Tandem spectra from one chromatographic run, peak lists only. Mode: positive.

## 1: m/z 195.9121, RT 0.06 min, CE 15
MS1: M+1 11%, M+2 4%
| m/z | rel. int. |
|---|---|
| 191.8396 | 500 |
| 176.9896 | 999 |
| 168.8000 | 500 |
| 168.7934 | 833 |
| 166.0593 | 805 |
| 164.9377 | 527 |
| 141.9242 | 523 |
| 141.1203 | 472 |
| 138.9600 | 500 |
| 137.8761 | 611 |
| 127.0940 | 999 |
| 118.9240 | 659 |
| 118.9180 | 916 |
| 104.9596 | 611 |

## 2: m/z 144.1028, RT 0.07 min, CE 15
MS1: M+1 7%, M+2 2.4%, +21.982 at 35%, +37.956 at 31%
| m/z | rel. int. |
|---|---|
| 144.1003 | 999 |
| 130.5744 | 320 |
| 118.9936 | 343 |
| 112.6159 | 733 |
| 105.5690 | 435 |
| 103.9577 | 641 |

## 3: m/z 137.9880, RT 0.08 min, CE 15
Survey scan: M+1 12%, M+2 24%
| m/z | rel. int. |
|---|---|
| 112.5345 | 999 |
| 103.6893 | 501 |

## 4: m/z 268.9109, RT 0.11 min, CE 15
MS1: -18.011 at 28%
| m/z | rel. int. |
|---|---|
| 257.2826 | 619 |
| 252.8869 | 539 |
| 235.8941 | 579 |
| 234.7462 | 519 |
| 222.9245 | 397 |
| 213.8878 | 320 |
| 211.9710 | 440 |
| 211.8785 | 380 |
| 211.1317 | 440 |
| 210.8872 | 440 |
| 210.8747 | 420 |
| 210.8272 | 420 |
| 209.8729 | 360 |
| 197.8622 | 919 |
| 196.9272 | 599 |
| 192.8731 | 999 |
| 190.8678 | 420 |
| 180.1912 | 300 |
| 177.1255 | 939 |
| 152.9054 | 420 |
| 148.9225 | 320 |
| 142.9049 | 300 |
| 132.9025 | 380 |
| 120.9621 | 320 |

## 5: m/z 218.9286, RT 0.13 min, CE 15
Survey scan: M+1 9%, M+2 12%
| m/z | rel. int. |
|---|---|
| 168.9236 | 296 |
| 159.1503 | 314 |
| 133.9129 | 278 |
| 132.9073 | 516 |
| 128.0643 | 389 |
| 118.9212 | 999 |
| 116.9298 | 370 |

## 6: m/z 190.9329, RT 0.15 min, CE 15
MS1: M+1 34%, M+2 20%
| m/z | rel. int. |
|---|---|
| 174.1044 | 821 |
| 173.0833 | 575 |
| 152.9014 | 575 |
| 152.0055 | 657 |
| 142.9306 | 616 |
| 132.9059 | 765 |
| 132.9002 | 999 |
| 131.9641 | 985 |

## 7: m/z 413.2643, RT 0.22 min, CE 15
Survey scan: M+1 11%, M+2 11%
| m/z | rel. int. |
|---|---|
| 398.7990 | 312 |
| 366.8283 | 390 |
| 357.7584 | 406 |
| 355.8026 | 297 |
| 355.7701 | 234 |
| 344.8061 | 219 |
| 331.8284 | 375 |
| 323.8292 | 281 |
| 322.8165 | 905 |
| 308.8034 | 196 |
| 308.7953 | 208 |
| 301.1385 | 874 |
| 300.8036 | 421 |
| 298.8050 | 999 |
| 293.8303 | 219 |
| 292.8215 | 624 |
| 265.8288 | 500 |
| 265.8088 | 515 |
| 264.7994 | 234 |
| 262.8104 | 437 |
| 261.1347 | 265 |
| 258.8632 | 312 |
| 248.8315 | 234 |
| 247.8218 | 812 |

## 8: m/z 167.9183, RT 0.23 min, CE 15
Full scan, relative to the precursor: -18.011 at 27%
| m/z | rel. int. |
|---|---|
| 150.0498 | 576 |
| 112.9567 | 339 |
| 107.9511 | 999 |

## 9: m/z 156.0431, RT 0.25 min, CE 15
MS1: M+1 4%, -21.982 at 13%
| m/z | rel. int. |
|---|---|
| 132.0369 | 585 |
| 126.1487 | 999 |
| 121.9700 | 676 |
| 113.9660 | 560 |
| 101.1264 | 366 |

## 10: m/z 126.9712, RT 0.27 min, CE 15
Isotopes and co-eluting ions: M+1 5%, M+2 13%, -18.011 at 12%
| m/z | rel. int. |
|---|---|
| 103.0565 | 999 |

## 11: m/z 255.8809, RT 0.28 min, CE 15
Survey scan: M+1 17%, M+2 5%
| m/z | rel. int. |
|---|---|
| 217.9424 | 303 |
| 200.8704 | 404 |
| 198.9313 | 247 |
| 196.8971 | 213 |
| 190.9370 | 270 |
| 185.9298 | 303 |
| 184.8646 | 326 |
| 179.9110 | 236 |
| 171.8790 | 326 |
| 168.9162 | 247 |
| 166.9344 | 314 |
| 151.9243 | 213 |
| 150.9233 | 236 |
| 150.9149 | 213 |
| 149.9073 | 213 |
| 140.9163 | 337 |
| 136.9299 | 236 |
| 134.9026 | 359 |
| 132.9047 | 999 |
| 118.8977 | 168 |

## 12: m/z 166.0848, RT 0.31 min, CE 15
| m/z | rel. int. |
|---|---|
| 158.7134 | 681 |
| 148.1152 | 999 |
| 117.1171 | 681 |
| 103.0557 | 863 |

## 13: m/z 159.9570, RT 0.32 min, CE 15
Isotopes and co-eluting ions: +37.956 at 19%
| m/z | rel. int. |
|---|---|
| 140.0696 | 999 |
| 133.0644 | 611 |
| 120.9549 | 389 |
| 116.9313 | 611 |

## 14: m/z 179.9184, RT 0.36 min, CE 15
| m/z | rel. int. |
|---|---|
| 164.9884 | 780 |
| 124.0523 | 999 |

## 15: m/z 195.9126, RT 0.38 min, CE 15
| m/z | rel. int. |
|---|---|
| 181.2189 | 599 |
| 164.9514 | 633 |
| 155.9799 | 999 |
| 155.1175 | 966 |
| 127.8565 | 788 |
| 121.8422 | 659 |
| 109.0787 | 466 |
| 109.0517 | 500 |
| 107.9410 | 866 |

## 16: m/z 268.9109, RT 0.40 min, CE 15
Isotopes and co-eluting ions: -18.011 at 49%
| m/z | rel. int. |
|---|---|
| 258.8450 | 288 |
| 251.9112 | 406 |
| 229.8862 | 271 |
| 228.8880 | 237 |
| 211.8774 | 288 |
| 210.8801 | 999 |
| 206.0844 | 423 |
| 198.9303 | 643 |
| 155.1567 | 406 |
| 149.9082 | 372 |
| 132.9043 | 322 |
| 119.0869 | 254 |
| 112.1114 | 390 |
| 102.9712 | 372 |

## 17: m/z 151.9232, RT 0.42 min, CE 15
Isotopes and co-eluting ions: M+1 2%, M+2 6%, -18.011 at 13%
| m/z | rel. int. |
|---|---|
| 114.0235 | 999 |
| 110.9996 | 681 |

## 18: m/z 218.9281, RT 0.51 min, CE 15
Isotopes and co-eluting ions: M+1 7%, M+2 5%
| m/z | rel. int. |
|---|---|
| 205.0904 | 777 |
| 191.9591 | 577 |
| 176.0731 | 977 |
| 168.2076 | 466 |
| 164.0632 | 777 |
| 154.1938 | 444 |
| 152.8786 | 422 |
| 151.9246 | 311 |
| 142.0683 | 555 |
| 133.9108 | 821 |
| 129.8419 | 466 |
| 121.9668 | 333 |
| 119.9877 | 333 |
| 112.8820 | 347 |
| 102.9248 | 999 |

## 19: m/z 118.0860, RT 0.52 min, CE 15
| m/z | rel. int. |
|---|---|
| 118.0843 | 999 |

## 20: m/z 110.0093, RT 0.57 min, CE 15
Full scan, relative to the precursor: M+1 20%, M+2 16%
| m/z | rel. int. |
|---|---|
| 108.3868 | 894 |
| 104.3630 | 999 |

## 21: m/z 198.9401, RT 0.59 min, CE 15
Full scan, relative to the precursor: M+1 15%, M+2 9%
| m/z | rel. int. |
|---|---|
| 183.0362 | 176 |
| 182.9632 | 212 |
| 170.1172 | 293 |
| 158.9293 | 212 |
| 156.9828 | 176 |
| 156.1014 | 165 |
| 154.9635 | 280 |
| 152.0188 | 165 |
| 142.9492 | 376 |
| 142.9214 | 306 |
| 141.1882 | 376 |
| 140.9712 | 317 |
| 138.9721 | 529 |
| 136.0330 | 200 |
| 129.9706 | 294 |
| 127.9740 | 376 |
| 126.9733 | 245 |
| 116.9876 | 680 |
| 112.9239 | 999 |
| 112.9194 | 423 |
| 109.9890 | 176 |
| 109.9620 | 247 |
| 102.9695 | 243 |

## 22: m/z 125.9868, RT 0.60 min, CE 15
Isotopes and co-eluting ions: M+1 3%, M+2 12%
| m/z | rel. int. |
|---|---|
| 103.9116 | 999 |

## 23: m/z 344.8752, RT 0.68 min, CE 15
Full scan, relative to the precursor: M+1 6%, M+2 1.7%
| m/z | rel. int. |
|---|---|
| 304.8313 | 195 |
| 300.8530 | 68 |
| 300.1405 | 90 |
| 289.7589 | 79 |
| 282.8477 | 64 |
| 260.7679 | 90 |
| 248.8826 | 78 |
| 244.8659 | 139 |
| 232.9064 | 60 |
| 220.8604 | 90 |
| 219.1041 | 75 |
| 212.8554 | 77 |
| 212.8509 | 69 |
| 212.8425 | 94 |
| 204.8821 | 60 |
| 202.8856 | 218 |
| 186.9122 | 999 |
| 180.8952 | 83 |
| 170.9699 | 60 |
| 170.0914 | 82 |
| 169.9879 | 143 |
| 165.1175 | 188 |
| 164.9278 | 260 |
| 158.9414 | 87 |
| 150.0149 | 230 |
| 128.9362 | 102 |
| 114.8924 | 87 |
| 112.8954 | 139 |

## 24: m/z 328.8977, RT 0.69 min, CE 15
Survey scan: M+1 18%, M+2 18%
| m/z | rel. int. |
|---|---|
| 312.0563 | 208 |
| 271.0772 | 291 |
| 270.1409 | 472 |
| 266.8632 | 291 |
| 260.8398 | 333 |
| 235.0555 | 291 |
| 215.0496 | 638 |
| 214.0538 | 999 |
| 212.8562 | 111 |
| 212.8501 | 638 |
| 211.9757 | 319 |
| 202.8883 | 208 |
| 201.9326 | 278 |
| 200.0422 | 561 |
| 200.0368 | 152 |
| 196.9808 | 208 |
| 196.8776 | 291 |
| 196.8713 | 250 |
| 195.9790 | 208 |
| 186.9134 | 666 |
| 180.9057 | 541 |
| 164.9238 | 333 |
| 112.8982 | 198 |
| 112.8939 | 388 |

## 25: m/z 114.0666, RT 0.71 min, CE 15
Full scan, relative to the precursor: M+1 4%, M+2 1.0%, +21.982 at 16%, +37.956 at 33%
| m/z | rel. int. |
|---|---|
| 114.0661 | 999 |
| 111.9207 | 77 |
| 111.0787 | 32 |
| 110.9424 | 48 |
| 109.9935 | 39 |
| 109.1016 | 52 |
| 108.0346 | 37 |
| 107.9064 | 42 |
| 107.8678 | 46 |
| 107.0454 | 28 |
| 106.8821 | 37 |
| 105.8727 | 28 |
| 105.0603 | 31 |
| 102.9451 | 69 |
| 101.8947 | 45 |
| 100.9382 | 23 |
| 100.1286 | 43 |

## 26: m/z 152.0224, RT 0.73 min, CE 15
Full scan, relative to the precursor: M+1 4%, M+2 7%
| m/z | rel. int. |
|---|---|
| 136.0779 | 951 |
| 109.0535 | 999 |

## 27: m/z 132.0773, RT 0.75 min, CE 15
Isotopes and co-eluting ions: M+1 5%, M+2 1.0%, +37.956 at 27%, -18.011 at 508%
| m/z | rel. int. |
|---|---|
| 132.0750 | 999 |

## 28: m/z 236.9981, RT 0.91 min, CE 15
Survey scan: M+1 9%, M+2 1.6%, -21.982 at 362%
| m/z | rel. int. |
|---|---|
| 230.0684 | 547 |
| 227.7734 | 428 |
| 226.0329 | 999 |
| 215.9917 | 761 |
| 207.1871 | 619 |
| 195.0771 | 500 |
| 195.0186 | 880 |
| 183.0775 | 547 |
| 177.1024 | 500 |
| 172.9396 | 500 |
| 171.1564 | 714 |
| 169.9106 | 880 |
| 167.9180 | 523 |
| 160.0735 | 785 |
| 156.0127 | 571 |
| 146.0573 | 452 |
| 141.0631 | 452 |
| 140.9191 | 666 |
| 138.0307 | 571 |
| 138.0020 | 785 |
| 134.9035 | 500 |
| 134.8975 | 554 |
| 132.0595 | 547 |
| 127.9778 | 833 |
| 122.9641 | 642 |
| 120.9529 | 951 |
| 112.0292 | 466 |
| 110.0358 | 975 |

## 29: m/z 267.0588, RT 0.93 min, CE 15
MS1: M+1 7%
| m/z | rel. int. |
|---|---|
| 247.1670 | 179 |
| 231.9779 | 243 |
| 220.1114 | 192 |
| 208.8552 | 435 |
| 208.0423 | 320 |
| 191.0821 | 359 |
| 178.0280 | 563 |
| 176.9881 | 230 |
| 176.0807 | 215 |
| 166.0568 | 241 |
| 137.0690 | 602 |
| 136.0647 | 729 |
| 134.0587 | 230 |
| 132.0846 | 212 |
| 110.0716 | 999 |

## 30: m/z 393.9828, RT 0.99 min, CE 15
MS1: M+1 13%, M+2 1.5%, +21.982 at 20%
| m/z | rel. int. |
|---|---|
| 382.3006 | 196 |
| 379.7220 | 181 |
| 376.3075 | 226 |
| 367.0801 | 331 |
| 351.1522 | 407 |
| 318.1812 | 226 |
| 311.8315 | 216 |
| 309.9892 | 236 |
| 280.0687 | 296 |
| 279.0675 | 231 |
| 245.8016 | 266 |
| 201.9603 | 368 |
| 201.9550 | 641 |
| 201.0409 | 196 |
| 200.9067 | 276 |
| 173.9626 | 442 |
| 167.9876 | 276 |
| 158.9359 | 206 |
| 155.9507 | 563 |
| 145.9669 | 298 |
| 136.9693 | 221 |
| 131.9518 | 506 |
| 129.9727 | 533 |
| 114.9492 | 367 |
| 111.9613 | 286 |
| 109.9843 | 221 |
| 109.0059 | 231 |
| 101.9773 | 999 |

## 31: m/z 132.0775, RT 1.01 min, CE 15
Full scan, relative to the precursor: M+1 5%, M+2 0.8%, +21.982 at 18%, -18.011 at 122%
| m/z | rel. int. |
|---|---|
| 132.0999 | 999 |

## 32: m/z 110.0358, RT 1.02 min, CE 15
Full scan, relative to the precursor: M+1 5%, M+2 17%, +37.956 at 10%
| m/z | rel. int. |
|---|---|
| 110.0694 | 888 |
| 110.0626 | 999 |

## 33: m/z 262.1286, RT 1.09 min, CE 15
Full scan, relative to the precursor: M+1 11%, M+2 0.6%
| m/z | rel. int. |
|---|---|
| 262.1292 | 999 |
| 246.0928 | 719 |
| 219.0515 | 711 |
| 219.0459 | 322 |
| 218.0666 | 293 |
| 205.0537 | 266 |
| 204.8785 | 200 |
| 203.9500 | 453 |
| 201.1230 | 200 |
| 195.9651 | 200 |
| 191.0475 | 266 |
| 190.0817 | 200 |
| 187.0309 | 293 |
| 185.0744 | 213 |
| 178.9374 | 265 |
| 176.0543 | 200 |
| 161.0495 | 200 |
| 156.9797 | 226 |
| 145.9651 | 186 |
| 144.1015 | 320 |
| 136.0742 | 426 |
| 132.0672 | 839 |
| 130.0530 | 452 |
| 127.0781 | 186 |
| 119.0527 | 293 |
| 115.0548 | 639 |
| 114.0758 | 200 |
| 101.0244 | 280 |

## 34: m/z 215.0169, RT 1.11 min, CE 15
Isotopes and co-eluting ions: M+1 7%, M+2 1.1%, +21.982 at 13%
| m/z | rel. int. |
|---|---|
| 196.9774 | 310 |
| 193.1868 | 362 |
| 187.8169 | 276 |
| 185.8462 | 620 |
| 162.2081 | 310 |
| 152.0245 | 706 |
| 151.0871 | 396 |
| 150.9306 | 258 |
| 150.0596 | 310 |
| 146.0901 | 258 |
| 146.0587 | 706 |
| 144.0779 | 465 |
| 141.0110 | 396 |
| 139.0052 | 723 |
| 136.0781 | 758 |
| 128.0623 | 586 |
| 128.0296 | 362 |
| 126.1357 | 379 |
| 122.9658 | 723 |
| 118.9210 | 999 |
| 113.9133 | 301 |
| 112.0963 | 482 |
| 112.0871 | 482 |
| 110.0615 | 344 |
| 109.0684 | 637 |
| 105.0291 | 413 |
| 101.9410 | 431 |
| 100.9329 | 706 |

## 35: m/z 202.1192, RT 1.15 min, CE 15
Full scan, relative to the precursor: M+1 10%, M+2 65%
| m/z | rel. int. |
|---|---|
| 185.1546 | 568 |
| 185.1060 | 294 |
| 176.0315 | 333 |
| 169.9924 | 294 |
| 161.0961 | 548 |
| 158.1320 | 999 |
| 155.0622 | 431 |
| 154.0060 | 313 |
| 140.0485 | 372 |
| 130.0654 | 294 |
| 121.0648 | 685 |

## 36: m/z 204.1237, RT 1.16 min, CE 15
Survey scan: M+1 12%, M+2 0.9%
| m/z | rel. int. |
|---|---|
| 194.0970 | 580 |
| 189.0559 | 280 |
| 166.9598 | 380 |
| 161.9775 | 360 |
| 161.0831 | 280 |
| 160.0753 | 380 |
| 158.1273 | 999 |
| 158.0811 | 300 |
| 157.0771 | 739 |
| 149.0440 | 354 |
| 144.8676 | 340 |
| 144.0597 | 459 |
| 142.9442 | 396 |
| 130.0679 | 330 |
| 126.0022 | 619 |
| 120.9582 | 220 |
| 120.9542 | 788 |
| 114.9677 | 300 |

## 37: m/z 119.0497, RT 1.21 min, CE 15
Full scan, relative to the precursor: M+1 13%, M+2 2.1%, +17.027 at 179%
| m/z | rel. int. |
|---|---|
| 118.0852 | 999 |

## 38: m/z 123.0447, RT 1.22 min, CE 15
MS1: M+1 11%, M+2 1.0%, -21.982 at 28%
| m/z | rel. int. |
|---|---|
| 107.0738 | 999 |

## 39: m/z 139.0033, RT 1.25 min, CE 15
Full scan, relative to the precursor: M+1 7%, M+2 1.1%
| m/z | rel. int. |
|---|---|
| 139.0055 | 999 |
| 135.3187 | 400 |
| 120.1141 | 581 |
| 112.0229 | 581 |
| 108.4858 | 418 |

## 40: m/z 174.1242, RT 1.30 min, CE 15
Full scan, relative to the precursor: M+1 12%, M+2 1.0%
| m/z | rel. int. |
|---|---|
| 174.1221 | 787 |
| 156.1040 | 151 |
| 139.0033 | 999 |
| 138.8995 | 230 |
| 132.0482 | 230 |
| 131.0669 | 127 |
| 118.9238 | 151 |
| 118.9196 | 507 |
| 115.9234 | 404 |
| 113.9437 | 174 |
| 111.0542 | 238 |
| 109.0773 | 119 |

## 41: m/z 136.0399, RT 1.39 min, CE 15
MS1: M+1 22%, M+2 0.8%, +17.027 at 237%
| m/z | rel. int. |
|---|---|
| 120.0576 | 999 |

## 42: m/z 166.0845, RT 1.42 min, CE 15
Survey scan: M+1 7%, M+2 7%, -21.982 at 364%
| m/z | rel. int. |
|---|---|
| 166.0873 | 481 |
| 152.0419 | 314 |
| 149.1129 | 426 |
| 142.0990 | 999 |
| 141.0400 | 574 |
| 132.0843 | 278 |
| 125.1038 | 296 |
| 125.0230 | 328 |
| 124.0888 | 518 |
| 110.0361 | 296 |
| 109.0722 | 426 |
| 100.0761 | 574 |

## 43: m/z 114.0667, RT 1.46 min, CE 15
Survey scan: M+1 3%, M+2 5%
| m/z | rel. int. |
|---|---|
| 110.0372 | 999 |
| 108.5636 | 813 |
| 103.2359 | 839 |

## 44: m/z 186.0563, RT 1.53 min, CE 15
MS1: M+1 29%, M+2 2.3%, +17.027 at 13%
| m/z | rel. int. |
|---|---|
| 176.0140 | 823 |
| 149.9427 | 441 |
| 149.0439 | 500 |
| 148.0410 | 411 |
| 144.0821 | 999 |
| 144.0438 | 588 |
| 141.1247 | 529 |
| 131.0294 | 617 |
| 122.0989 | 441 |
| 110.0602 | 529 |
| 107.9064 | 411 |

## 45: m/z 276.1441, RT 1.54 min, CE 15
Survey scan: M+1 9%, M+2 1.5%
| m/z | rel. int. |
|---|---|
| 276.1463 | 372 |
| 239.0029 | 191 |
| 235.1694 | 372 |
| 216.0289 | 478 |
| 212.1266 | 457 |
| 201.0468 | 999 |
| 196.8988 | 414 |
| 188.0699 | 213 |
| 187.8504 | 170 |
| 184.1023 | 202 |
| 173.9080 | 170 |
| 173.0504 | 202 |
| 159.9869 | 255 |
| 152.9139 | 240 |
| 152.9083 | 231 |
| 147.0852 | 170 |
| 144.1040 | 659 |
| 143.0586 | 202 |
| 135.1414 | 222 |
| 132.0446 | 287 |
| 130.0691 | 255 |
| 129.0778 | 755 |
| 120.9729 | 187 |
| 116.9677 | 266 |
| 115.0370 | 627 |
| 111.0024 | 351 |
| 110.9723 | 159 |
| 110.9522 | 266 |

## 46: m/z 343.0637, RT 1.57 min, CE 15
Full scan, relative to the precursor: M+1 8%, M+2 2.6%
| m/z | rel. int. |
|---|---|
| 336.4025 | 542 |
| 328.9775 | 508 |
| 309.8117 | 779 |
| 304.2288 | 711 |
| 298.9741 | 660 |
| 280.2286 | 542 |
| 268.9416 | 440 |
| 246.9469 | 457 |
| 238.0025 | 660 |
| 224.8367 | 440 |
| 218.8253 | 525 |
| 212.9552 | 457 |
| 198.9316 | 660 |
| 195.1238 | 474 |
| 194.0540 | 711 |
| 190.9656 | 440 |
| 187.1304 | 999 |
| 179.0824 | 542 |
| 176.0836 | 558 |
| 168.0667 | 440 |
| 167.0168 | 559 |
| 160.0237 | 551 |
| 145.0767 | 863 |
| 145.0541 | 745 |
| 139.1132 | 474 |
| 128.9801 | 440 |
| 126.1374 | 454 |
| 109.0537 | 677 |

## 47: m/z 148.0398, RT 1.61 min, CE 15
| m/z | rel. int. |
|---|---|
| 113.9646 | 999 |
| 108.0461 | 551 |
| 103.0535 | 861 |

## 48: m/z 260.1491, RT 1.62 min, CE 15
| m/z | rel. int. |
|---|---|
| 253.2854 | 566 |
| 210.0881 | 466 |
| 204.9809 | 250 |
| 202.9113 | 350 |
| 200.8689 | 400 |
| 188.0723 | 433 |
| 171.9278 | 266 |
| 171.0993 | 266 |
| 149.9079 | 250 |
| 144.1020 | 266 |
| 139.9426 | 666 |
| 136.9893 | 250 |
| 136.9001 | 300 |
| 132.9047 | 383 |
| 127.9796 | 400 |
| 116.0152 | 278 |
| 114.0692 | 649 |
| 111.9668 | 332 |
| 107.0508 | 999 |
| 102.9684 | 266 |

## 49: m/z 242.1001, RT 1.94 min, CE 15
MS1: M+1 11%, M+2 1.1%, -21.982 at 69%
| m/z | rel. int. |
|---|---|
| 224.0903 | 999 |
| 197.1650 | 880 |
| 196.1317 | 369 |
| 181.0495 | 424 |
| 171.0989 | 424 |
| 169.0550 | 467 |
| 164.0712 | 673 |
| 162.0539 | 630 |
| 152.1437 | 662 |
| 152.1066 | 358 |
| 151.1028 | 597 |
| 151.0577 | 402 |
| 151.0393 | 402 |
| 149.0972 | 400 |
| 149.0466 | 727 |
| 142.0337 | 424 |
| 139.0553 | 511 |
| 138.0918 | 565 |
| 135.0713 | 413 |
| 134.0622 | 901 |
| 132.0822 | 391 |
| 121.0775 | 489 |
| 120.0444 | 424 |
| 119.0490 | 771 |
| 118.0705 | 682 |
| 118.0605 | 389 |
| 114.0672 | 476 |
| 106.0642 | 630 |

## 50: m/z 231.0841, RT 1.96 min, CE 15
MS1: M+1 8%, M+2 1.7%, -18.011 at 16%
| m/z | rel. int. |
|---|---|
| 216.0346 | 24 |
| 200.0726 | 27 |
| 192.0350 | 36 |
| 177.1001 | 46 |
| 174.0845 | 36 |
| 173.0814 | 253 |
| 162.1172 | 23 |
| 160.0740 | 47 |
| 150.0557 | 246 |
| 149.0732 | 23 |
| 148.0422 | 25 |
| 145.1069 | 51 |
| 144.1024 | 999 |
| 142.0670 | 24 |
| 142.0153 | 36 |
| 140.0688 | 23 |
| 138.0371 | 31 |
| 135.0785 | 28 |
| 132.0461 | 45 |
| 130.0638 | 28 |
| 129.0777 | 153 |
| 126.0241 | 27 |
| 122.0606 | 124 |
| 121.0305 | 74 |
| 120.0810 | 39 |
| 107.0499 | 48 |
| 100.0785 | 23 |
| 100.0206 | 28 |

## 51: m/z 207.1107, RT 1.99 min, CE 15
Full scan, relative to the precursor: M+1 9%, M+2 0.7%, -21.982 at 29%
| m/z | rel. int. |
|---|---|
| 207.1101 | 38 |
| 178.0531 | 46 |
| 178.0470 | 22 |
| 161.0455 | 47 |
| 160.0401 | 277 |
| 150.0917 | 22 |
| 133.0479 | 105 |
| 132.0452 | 999 |
| 105.0348 | 36 |
| 104.0502 | 80 |

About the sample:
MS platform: Waters SYNAPT G2-S
